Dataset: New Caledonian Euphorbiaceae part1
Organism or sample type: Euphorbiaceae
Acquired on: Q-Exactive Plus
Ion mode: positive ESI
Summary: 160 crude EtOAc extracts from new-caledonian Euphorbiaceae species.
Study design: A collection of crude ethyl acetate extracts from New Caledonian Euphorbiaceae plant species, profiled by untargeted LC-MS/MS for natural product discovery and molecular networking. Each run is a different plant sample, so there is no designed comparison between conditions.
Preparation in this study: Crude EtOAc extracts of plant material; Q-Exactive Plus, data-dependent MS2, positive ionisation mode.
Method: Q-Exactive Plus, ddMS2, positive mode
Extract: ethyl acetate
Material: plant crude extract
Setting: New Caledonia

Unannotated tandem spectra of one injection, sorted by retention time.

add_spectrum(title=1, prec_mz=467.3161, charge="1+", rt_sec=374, ms2={
    119.0857: 79,
    121.1013: 99,
    147.1168: 78,
    187.1481: 134,
    215.1432: 96,
    233.1532: 109,
    299.2005: 90,
    394.2855: 85,
    449.3047: 399,
    467.3159: 999
})

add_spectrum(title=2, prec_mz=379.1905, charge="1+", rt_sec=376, ms2={
    95.0858: 306,
    131.0491: 999,
    131.0854: 177,
    145.1010: 159,
    161.0595: 291,
    163.0752: 128,
    175.0752: 144,
    185.1322: 175,
    213.1271: 185,
    231.1377: 727
})

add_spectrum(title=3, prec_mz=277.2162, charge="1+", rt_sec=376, ms2={
    67.0548: 300,
    79.0547: 546,
    81.0704: 445,
    93.0703: 999,
    95.0859: 341,
    107.0858: 604,
    121.1014: 603,
    133.1012: 180,
    135.1168: 668,
    149.1325: 266
})

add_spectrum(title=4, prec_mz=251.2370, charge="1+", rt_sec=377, ms2={
    57.0342: 342,
    57.0706: 334,
    67.0548: 386,
    69.0704: 264,
    71.0861: 293,
    81.0704: 581,
    83.0860: 174,
    95.0859: 999,
    109.1014: 432,
    169.1586: 453
})

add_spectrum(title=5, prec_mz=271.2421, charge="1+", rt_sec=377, ms2={
    81.0703: 369,
    95.0859: 454,
    109.1014: 565,
    119.0855: 283,
    121.1013: 332,
    159.1168: 309,
    161.1324: 321,
    201.1636: 321,
    215.1794: 327,
    271.2417: 999
})

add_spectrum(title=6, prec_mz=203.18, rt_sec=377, ms2={
    81.0703: 267,
    95.0859: 693,
    105.0702: 225,
    109.1014: 382,
    119.0857: 260,
    121.1013: 180,
    123.1169: 224,
    133.1012: 229,
    147.1167: 575,
    203.1794: 999
})

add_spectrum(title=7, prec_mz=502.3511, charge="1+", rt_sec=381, ms2={
    95.0859: 66,
    236.1490: 227,
    237.1521: 151,
    291.1435: 279,
    341.2810: 97,
    359.2472: 37,
    359.2916: 999,
    360.2929: 130,
    385.2704: 74,
    502.3503: 491
})

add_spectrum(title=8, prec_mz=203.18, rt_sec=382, ms2={
    81.0703: 277,
    95.0858: 599,
    105.0701: 322,
    107.0858: 280,
    109.1013: 361,
    119.0856: 345,
    121.1013: 275,
    133.1012: 367,
    147.1167: 650,
    203.1793: 999
})

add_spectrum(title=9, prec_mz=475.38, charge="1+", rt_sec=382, ms2={
    57.0705: 31,
    58.0657: 98,
    59.0734: 29,
    60.0814: 41,
    144.1017: 115,
    236.1488: 999,
    237.1522: 163,
    456.3678: 73,
    457.3712: 41,
    475.3818: 60
})

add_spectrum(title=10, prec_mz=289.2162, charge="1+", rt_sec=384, ms2={
    69.0704: 519,
    81.0703: 999,
    93.0702: 373,
    95.0858: 938,
    107.0857: 548,
    109.1013: 735,
    121.1012: 941,
    123.1167: 426,
    149.1322: 407,
    163.1478: 422
})

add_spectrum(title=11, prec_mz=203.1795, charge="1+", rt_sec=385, ms2={
    81.0703: 265,
    95.0858: 632,
    105.0701: 277,
    107.0857: 227,
    109.1013: 390,
    119.0856: 259,
    121.1012: 249,
    133.1011: 291,
    147.1167: 592,
    203.1792: 999
})

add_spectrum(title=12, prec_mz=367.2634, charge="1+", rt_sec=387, ms2={
    81.0703: 101,
    95.0859: 134,
    107.0858: 94,
    119.0858: 81,
    121.1013: 95,
    123.1168: 140,
    135.1167: 104,
    321.2571: 112,
    349.2523: 227,
    367.2628: 999
})
